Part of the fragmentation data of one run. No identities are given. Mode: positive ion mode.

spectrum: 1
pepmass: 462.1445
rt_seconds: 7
peakList:
  462.1475: 100
  462.1384: 60
  445.1367: 20
  445.1277: 50
  445.1188: 65
  445.1098: 50
  445.1039: 20
  429.1060: 15
  429.0943: 25
  429.0826: 20

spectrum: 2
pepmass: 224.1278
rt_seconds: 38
peakList:
  224.1260: 100
  207.1575: 9
  165.0649: 9
  103.0524: 4
  93.0714: 4
  89.0712: 4
  88.1123: 4
  73.0693: 4
  60.0875: 4
  59.0591: 4

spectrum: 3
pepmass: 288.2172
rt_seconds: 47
peakList:
  288.2189: 67
  288.2141: 100
  271.2747: 14
  271.2584: 33
  271.2468: 9
  229.1396: 9
  113.0605: 9

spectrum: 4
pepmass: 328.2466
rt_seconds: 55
peakList:
  328.2513: 95
  328.2462: 100
  311.2572: 11
  311.1724: 11
  269.1681: 11
  252.0142: 11
  250.9947: 11
  98.9799: 11

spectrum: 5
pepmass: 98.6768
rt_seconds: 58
peakList:
  80.9751: 22
  58.0653: 34
  54.9882: 100

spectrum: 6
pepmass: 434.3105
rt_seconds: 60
peakList:
  434.3169: 53
  434.3081: 100
  351.1747: 5
  350.1878: 5
  287.1092: 5
  211.1132: 5
  177.1087: 5
  84.0877: 5
  59.0709: 10
  59.0633: 10

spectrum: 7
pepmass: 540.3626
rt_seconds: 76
peakList:
  540.3702: 67
  540.3604: 100
  523.3811: 11
  523.3100: 11
  522.3537: 11
  179.1094: 5

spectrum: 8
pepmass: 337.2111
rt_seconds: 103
peakList:
  337.2094: 95
  59.0633: 100
  58.8940: 5

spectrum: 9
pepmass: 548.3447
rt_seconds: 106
peakList:
  548.3447: 45
  468.4049: 39
  468.3957: 72
  468.3866: 100
  468.3774: 45
  451.3683: 17
  211.1463: 5

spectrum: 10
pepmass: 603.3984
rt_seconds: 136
peakList:
  603.3942: 43
  545.3571: 54
  545.3505: 53
  545.3406: 47
  545.3307: 100
  545.3242: 59
  545.1526: 6
  544.3381: 22

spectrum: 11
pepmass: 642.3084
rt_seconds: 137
peakList:
  642.3172: 81
  642.3101: 100
  640.3922: 7
  582.2921: 7
  104.1062: 4

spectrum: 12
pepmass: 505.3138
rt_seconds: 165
peakList:
  505.3163: 100
  487.2906: 16
  364.2957: 16
  59.0612: 11

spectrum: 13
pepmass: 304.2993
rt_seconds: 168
peakList:
  304.3021: 68
  304.2971: 100
  287.1573: 8
  287.1406: 4
  199.1750: 10
  199.1690: 16
  199.1631: 8
  113.0619: 12
  113.0574: 12
  111.1143: 6

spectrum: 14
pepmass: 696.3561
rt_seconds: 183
peakList:
  696.3620: 74
  696.3546: 100
  59.0622: 5

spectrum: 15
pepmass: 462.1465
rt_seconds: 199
peakList:
  462.1506: 60
  445.1457: 28
  445.1367: 36
  445.1248: 68
  445.1159: 100
  445.1069: 24
  429.0856: 28
  429.0797: 24
  341.0132: 16

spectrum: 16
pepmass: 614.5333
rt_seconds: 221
peakList:
  614.5336: 100
  614.5266: 71
  597.4980: 64
  317.2730: 78
  317.2679: 86
  317.2604: 71
  299.2602: 29
  281.2522: 64
  281.2451: 57
  281.2380: 29

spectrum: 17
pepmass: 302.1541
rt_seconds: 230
peakList:
  302.1562: 100
  217.0419: 14
  202.1609: 14
  200.9794: 14
  198.0020: 14
  172.9813: 14
  172.9423: 14
  163.0795: 14
  88.1135: 14
  83.0891: 14

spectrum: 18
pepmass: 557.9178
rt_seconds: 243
peakList:
  557.9250: 100
  557.9183: 63
  557.9116: 63
  549.9177: 10
  549.4440: 15
  549.4075: 15
  549.3843: 10
  177.1109: 10
  90.0660: 5

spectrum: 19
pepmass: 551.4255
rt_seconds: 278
peakList:
  551.4325: 100
  551.4258: 83
  542.9024: 11
  534.3245: 5
  534.1938: 5
  534.1514: 5
  510.2158: 5
  508.1498: 5
  425.2839: 11
  259.2065: 11

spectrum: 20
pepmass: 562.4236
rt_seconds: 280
peakList:
  562.4219: 100
  500.7493: 4
  480.4680: 4
  447.2140: 4
  412.3704: 4
  297.3715: 4
  209.1714: 4
  104.1120: 4
  88.1108: 4
  59.0632: 4

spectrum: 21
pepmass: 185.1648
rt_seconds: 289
peakList:
  185.1653: 100
  185.1614: 70
  144.0600: 20
  143.0764: 20
  126.0891: 20
  125.0252: 20
  84.0812: 30
  84.0035: 20
  81.0477: 10
  72.0462: 10

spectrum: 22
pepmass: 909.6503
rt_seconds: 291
peakList:
  909.6539: 100
  861.6941: 18
  764.9391: 9
  760.8844: 9
  714.9446: 9
  645.2470: 9
  627.3525: 9
  582.2793: 9
  550.7153: 9
  209.1510: 9

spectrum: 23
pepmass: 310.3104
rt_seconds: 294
peakList:
  310.3080: 100
  293.2972: 9
  293.2779: 9
  293.2609: 5
  293.2077: 5
  293.1908: 9
  279.1475: 9
  275.2707: 9
  81.0820: 5

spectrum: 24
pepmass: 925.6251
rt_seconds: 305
peakList:
  925.6367: 72
  925.6282: 100
  925.6196: 73
  803.8715: 9
  803.8234: 9
  802.0417: 9
  685.4195: 9
  382.3058: 9
  260.8970: 9
  104.1064: 9

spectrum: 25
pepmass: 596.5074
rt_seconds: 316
peakList:
  596.5113: 70
  596.5044: 100
  579.5079: 16
  579.4943: 16
  579.4774: 8
  561.4809: 8
  133.0898: 4

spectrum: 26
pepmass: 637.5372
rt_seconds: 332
peakList:
  637.5402: 68
  637.5331: 100
  628.9609: 17

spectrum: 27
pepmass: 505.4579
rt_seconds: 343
peakList:
  505.4653: 63
  505.4589: 100
  505.4526: 47
  497.3818: 16
  496.8935: 16
  496.8841: 21
  496.8746: 16
  496.8651: 26
  59.0622: 10

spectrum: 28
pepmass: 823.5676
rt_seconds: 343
peakList:
  823.5717: 73
  823.5636: 100
  823.5555: 62
  805.5429: 10
  184.0690: 5

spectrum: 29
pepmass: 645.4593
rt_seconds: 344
peakList:
  645.4627: 100
  645.4555: 67
  585.3965: 16
  585.3521: 16
  570.9210: 16
  557.9107: 16
  543.9658: 16
  527.2571: 16
  346.0437: 16
  221.1303: 16

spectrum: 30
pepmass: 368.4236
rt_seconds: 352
peakList:
  368.4252: 100
  351.2307: 6
  295.2074: 6
  281.0916: 3
  88.1084: 6
  71.0281: 3
  59.0678: 3

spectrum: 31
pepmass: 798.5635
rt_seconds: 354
peakList:
  798.5643: 90
  798.5563: 100
  790.6029: 9
  780.5641: 38
  780.5483: 38
  780.5207: 19
  59.0654: 5

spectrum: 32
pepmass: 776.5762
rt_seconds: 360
peakList:
  776.5809: 70
  776.5730: 100
  776.5651: 61
  758.5786: 22
  758.5630: 26
  758.5397: 13
  371.0977: 13

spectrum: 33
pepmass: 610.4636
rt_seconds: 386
peakList:
  610.4713: 100
  610.4643: 84
  593.4167: 34
  504.8872: 33
  431.3835: 67
  355.0671: 84

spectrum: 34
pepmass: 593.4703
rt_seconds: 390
peakList:
  593.4785: 91
  593.4682: 100
  585.4448: 9
  584.9457: 9
  59.0686: 4

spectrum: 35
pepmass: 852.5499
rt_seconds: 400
peakList:
  852.5607: 100
  852.5442: 70
  184.0669: 4

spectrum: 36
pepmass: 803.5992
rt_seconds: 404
peakList:
  803.6060: 100
  803.5980: 94
  785.5923: 31
  785.5725: 53
  785.5448: 15

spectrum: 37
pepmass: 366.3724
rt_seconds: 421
peakList:
  366.3748: 15
  88.1215: 20
  88.1176: 75
  88.1136: 100
  88.1109: 71
  88.0897: 10

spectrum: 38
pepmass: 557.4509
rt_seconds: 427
peakList:
  557.4540: 100
  548.8873: 12
  59.0622: 19

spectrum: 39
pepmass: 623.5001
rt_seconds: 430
peakList:
  623.5007: 100
  563.2793: 3
  560.8273: 3
  59.0620: 3

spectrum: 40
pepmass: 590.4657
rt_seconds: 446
peakList:
  590.4697: 100
  590.4628: 77
  546.5023: 2
  490.7638: 2
  424.2436: 2
  411.3377: 2
  348.8957: 2
  309.1837: 2
  59.0622: 5
  59.0578: 2

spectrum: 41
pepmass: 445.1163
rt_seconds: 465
peakList:
  445.1190: 67
  445.1130: 100
  341.0107: 51
  59.0796: 33
  59.0720: 33
  59.0655: 84

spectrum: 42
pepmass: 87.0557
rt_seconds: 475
peakList:
  87.0585: 100
  87.0545: 91
  72.0558: 4
  69.0335: 4
  59.0677: 4
  59.0504: 13

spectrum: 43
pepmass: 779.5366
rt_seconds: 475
peakList:
  779.5414: 99
  779.5295: 100
  777.1212: 7
  185.0788: 3

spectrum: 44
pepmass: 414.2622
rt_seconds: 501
peakList:
  414.2640: 100
  414.2582: 50
  352.9143: 5
  331.9379: 5
  329.2482: 5
  325.9825: 5
  271.1563: 10
  88.1151: 20
  60.0634: 5
  59.0635: 10

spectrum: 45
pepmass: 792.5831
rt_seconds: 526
peakList:
  792.5907: 83
  792.5748: 100
  756.5270: 5
  734.5571: 10
  733.4777: 5
  704.5795: 5
  688.2820: 5
  153.9114: 5

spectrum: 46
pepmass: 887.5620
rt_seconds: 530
peakList:
  887.5710: 84
  887.5626: 100
  887.5500: 96
  627.5616: 12
  627.5334: 88
  627.5121: 34
  627.5015: 18
  583.3268: 6

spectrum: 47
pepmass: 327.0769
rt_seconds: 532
peakList:
  327.0804: 100
  251.0018: 41
  250.9973: 47
  250.9928: 27
  175.0002: 17
  174.9965: 24
  174.9927: 31
  174.9890: 34
  98.9844: 10

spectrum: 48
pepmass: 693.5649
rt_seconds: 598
peakList:
  693.5685: 65
  693.5611: 100
  691.4343: 8
  691.3192: 4
  690.7026: 4
  651.9968: 4
  185.0767: 4
  184.9787: 4
  184.0670: 4

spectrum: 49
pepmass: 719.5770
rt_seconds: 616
peakList:
  719.5779: 73
  719.5665: 100
  571.5165: 2
  445.0991: 2
  413.3647: 2
  185.0851: 2
  185.0659: 2
  184.0716: 4

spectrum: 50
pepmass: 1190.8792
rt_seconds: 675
peakList:
  1190.8949: 89
  1190.8802: 79
  1190.8656: 100
  809.5888: 33
  808.5881: 44
  808.5519: 22
  787.5854: 22
  786.6063: 22
  786.5944: 27

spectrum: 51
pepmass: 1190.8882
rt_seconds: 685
peakList:
  1190.9019: 93
  1190.8873: 91
  1190.8727: 100
  809.5743: 27
  808.5857: 30
  808.5736: 33
  808.5535: 25
  787.5870: 19
  786.6079: 22
  786.5841: 27

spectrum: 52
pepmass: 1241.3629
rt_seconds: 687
peakList:
  1241.3625: 81
  1241.3527: 100
  1219.8470: 12
  1219.3486: 12
  809.6059: 12

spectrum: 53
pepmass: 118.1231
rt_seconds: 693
peakList:
  118.1264: 75
  118.1234: 100
  118.1203: 95
  101.1184: 19
  86.1004: 58
  86.0964: 29
  86.0925: 19
  72.0813: 19
  59.0756: 15
  58.0722: 15

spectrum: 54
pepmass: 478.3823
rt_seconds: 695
peakList:
  478.3893: 100
  478.3800: 55
  371.0985: 9
  180.9770: 4
  173.1118: 4
  88.1191: 27
  88.1138: 50
  88.1099: 32
  59.0657: 4
  59.0603: 4

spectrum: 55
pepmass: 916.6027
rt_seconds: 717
peakList:
  916.6065: 100
  916.5980: 82
  812.6124: 22
  812.5842: 22

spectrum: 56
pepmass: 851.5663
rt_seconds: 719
peakList:
  851.5721: 49
  851.5638: 100
  851.5556: 60
  791.5208: 7
  745.6460: 11
  745.6036: 7
  178.1222: 4

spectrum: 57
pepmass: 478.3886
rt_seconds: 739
peakList:
  478.3923: 100
  478.3830: 72
  371.1093: 9
  88.1152: 45
  88.1099: 55
  59.0668: 4
  59.0603: 4

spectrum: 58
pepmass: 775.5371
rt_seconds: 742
peakList:
  775.5467: 100
  775.5388: 85
  453.2039: 7

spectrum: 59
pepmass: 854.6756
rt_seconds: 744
peakList:
  854.6830: 60
  854.6707: 100
  796.6602: 22
  796.6442: 29
  796.6283: 66
  796.6163: 55
  796.6003: 72
  796.5884: 26
  796.5764: 13

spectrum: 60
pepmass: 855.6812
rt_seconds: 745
peakList:
  855.6912: 73
  855.6788: 100
  797.6375: 68
  797.6176: 72
  797.5976: 36
  795.4603: 10

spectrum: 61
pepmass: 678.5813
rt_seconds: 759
peakList:
  678.5787: 100
  676.4531: 9
  601.5016: 9
  537.5268: 9
  59.0646: 19

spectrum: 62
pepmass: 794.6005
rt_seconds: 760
peakList:
  794.6119: 77
  794.6039: 100
  794.5920: 96
  785.6442: 9
  718.5311: 4
  710.7240: 4
  611.5746: 4
  599.6106: 4
  522.8802: 4
  132.1382: 4

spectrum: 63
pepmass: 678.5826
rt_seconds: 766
peakList:
  678.5895: 43
  678.5785: 100
  634.8390: 7
  59.0645: 14

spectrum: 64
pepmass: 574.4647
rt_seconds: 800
peakList:
  574.4646: 75
  574.4578: 100
  544.3021: 5
  512.8998: 5
  392.2875: 5
  369.1167: 5
  292.2359: 5
  279.1522: 5
  59.0698: 10
  59.0611: 10

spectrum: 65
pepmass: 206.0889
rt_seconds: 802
peakList:
  206.0913: 26
  206.0872: 26
  150.0322: 26
  150.0287: 100
  150.0236: 74
  149.0284: 31
  149.0232: 53
  149.0181: 21
  116.0529: 5
  57.0737: 5

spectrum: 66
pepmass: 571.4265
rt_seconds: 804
peakList:
  571.4251: 100
  563.4150: 16
  562.9020: 16
  59.0678: 8

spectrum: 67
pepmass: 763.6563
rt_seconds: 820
peakList:
  763.6612: 100
  763.6495: 74
  184.0728: 16
  125.0031: 8

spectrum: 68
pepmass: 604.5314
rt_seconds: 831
peakList:
  604.5402: 100
  604.5333: 81
  587.4357: 4
  563.3806: 4
  555.6737: 2
  552.3415: 2
  546.8728: 2
  473.1992: 2
  168.9468: 2
  88.1097: 2

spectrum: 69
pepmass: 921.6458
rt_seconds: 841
peakList:
  921.6469: 100
  921.6340: 83
  863.6534: 4
  837.6558: 11
  836.6420: 7

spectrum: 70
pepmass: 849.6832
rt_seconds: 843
peakList:
  849.6892: 81
  813.6999: 42
  813.6838: 100
  813.6717: 54
  813.6556: 29
  791.6403: 33
  791.6323: 40
  791.6204: 40

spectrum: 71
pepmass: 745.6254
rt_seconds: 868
peakList:
  745.6229: 100
  59.0741: 8
  59.0589: 8

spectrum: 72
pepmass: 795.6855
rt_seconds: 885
peakList:
  795.7269: 20
  795.7109: 53
  795.6990: 100
  795.6870: 73
  795.6750: 61
  795.6631: 59
  795.6552: 36
  795.6352: 26
  795.5515: 16
  795.5276: 13

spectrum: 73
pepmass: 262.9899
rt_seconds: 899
peakList:
  202.9813: 33
  180.9747: 33
  132.1395: 67
  132.1346: 67
  104.9962: 67
  104.9933: 100
  104.9889: 84

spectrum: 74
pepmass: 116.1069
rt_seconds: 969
peakList:
  74.0992: 100
  72.0844: 5

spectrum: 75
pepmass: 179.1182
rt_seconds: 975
peakList:
  179.1204: 29
  179.1147: 29
  162.0004: 29
  138.0029: 100
  137.9962: 71
  120.9838: 36
  120.9792: 36
  120.9730: 43

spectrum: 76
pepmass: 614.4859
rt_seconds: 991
peakList:
  614.5198: 23
  614.5093: 25
  614.4918: 51
  614.4813: 100
  614.4708: 58
  614.4637: 42
  614.3062: 23
  614.1871: 16
  614.1766: 23
  614.1626: 23

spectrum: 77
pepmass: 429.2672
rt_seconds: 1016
peakList:
  429.2678: 100
  341.0085: 30
  59.0688: 19
  59.0601: 50

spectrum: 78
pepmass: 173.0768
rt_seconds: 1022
peakList:
  173.0800: 66
  173.0763: 100
  132.0050: 16
  132.0017: 11
  131.0765: 11
  114.9765: 11
  57.0482: 5

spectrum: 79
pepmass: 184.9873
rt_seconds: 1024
peakList:
  184.9865: 100
  167.0678: 24
  142.9615: 24
  142.9412: 24
  84.0813: 38

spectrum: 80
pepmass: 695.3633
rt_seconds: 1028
peakList:
  695.3601: 100
  59.0602: 5

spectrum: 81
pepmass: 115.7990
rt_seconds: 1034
peakList:
  74.0981: 100
  72.0821: 7

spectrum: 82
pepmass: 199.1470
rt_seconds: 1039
peakList:
  199.1509: 67
  158.0116: 100
  157.9761: 57
  157.9317: 33
  111.1187: 78
  98.9756: 43

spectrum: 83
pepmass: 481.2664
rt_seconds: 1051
peakList:
  481.2642: 100
  423.2522: 21

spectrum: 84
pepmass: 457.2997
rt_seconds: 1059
peakList:
  457.3015: 100
  440.2653: 10
  399.2448: 10
  179.0266: 10
  59.0635: 10

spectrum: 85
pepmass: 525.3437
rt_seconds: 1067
peakList:
  525.3391: 29
  467.3141: 36
  467.3080: 39
  467.3019: 57
  467.2927: 100
  467.2866: 43
  467.2805: 36

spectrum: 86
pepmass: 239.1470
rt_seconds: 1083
peakList:
  239.1445: 100
  177.1126: 5
  169.0956: 5
  157.1002: 5
  155.0439: 5
  133.0867: 14
  133.0818: 5
  89.0618: 8
  89.0565: 5
  84.0787: 5

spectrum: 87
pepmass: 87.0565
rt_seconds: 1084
peakList:
  87.0572: 65
  87.0545: 100
  70.0657: 4
  59.0645: 4
  59.0591: 4
  59.0504: 8

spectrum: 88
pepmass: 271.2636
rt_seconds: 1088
peakList:
  271.2676: 53
  271.2630: 100
  165.0869: 5
  151.1542: 5
  148.9355: 5
  145.0624: 5
  143.0444: 5
  128.9515: 10
  98.0964: 5
  59.0678: 5

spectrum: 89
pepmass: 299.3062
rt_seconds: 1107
peakList:
  299.3070: 100
  282.2368: 15
  282.2130: 15
  282.1775: 15
  281.0512: 35
  267.2591: 35
  249.2451: 50
  239.0659: 35
  55.0523: 15

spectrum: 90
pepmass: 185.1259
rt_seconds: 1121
peakList:
  144.0211: 100
  126.0972: 100
  101.0074: 100
  58.0698: 100

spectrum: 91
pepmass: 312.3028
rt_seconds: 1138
peakList:
  312.3048: 100
  295.2654: 74
  295.2581: 50
  268.1282: 12
  267.1412: 12
  263.2413: 50
  263.2298: 38
  245.2216: 50
  171.1336: 24
  83.0517: 12

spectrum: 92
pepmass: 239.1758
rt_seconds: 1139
peakList:
  239.1797: 100
  221.1202: 49
  197.0909: 49
  133.0851: 100
  89.0659: 76
  89.0606: 100
  84.0827: 49

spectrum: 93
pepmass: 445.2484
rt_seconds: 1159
peakList:
  445.2480: 100
  436.7769: 14
  429.0865: 44
  341.0270: 28
  340.9253: 14
  340.8626: 14
  339.9659: 14
  333.0922: 14
  59.0657: 44
  59.0603: 28

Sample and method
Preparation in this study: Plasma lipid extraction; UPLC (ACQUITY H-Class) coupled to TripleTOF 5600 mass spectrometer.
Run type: pooled QC
Dataset: Comparable plasma lipid changes in patients with high-grade cervical intraepithelial neoplasia and patients with cervical cancer
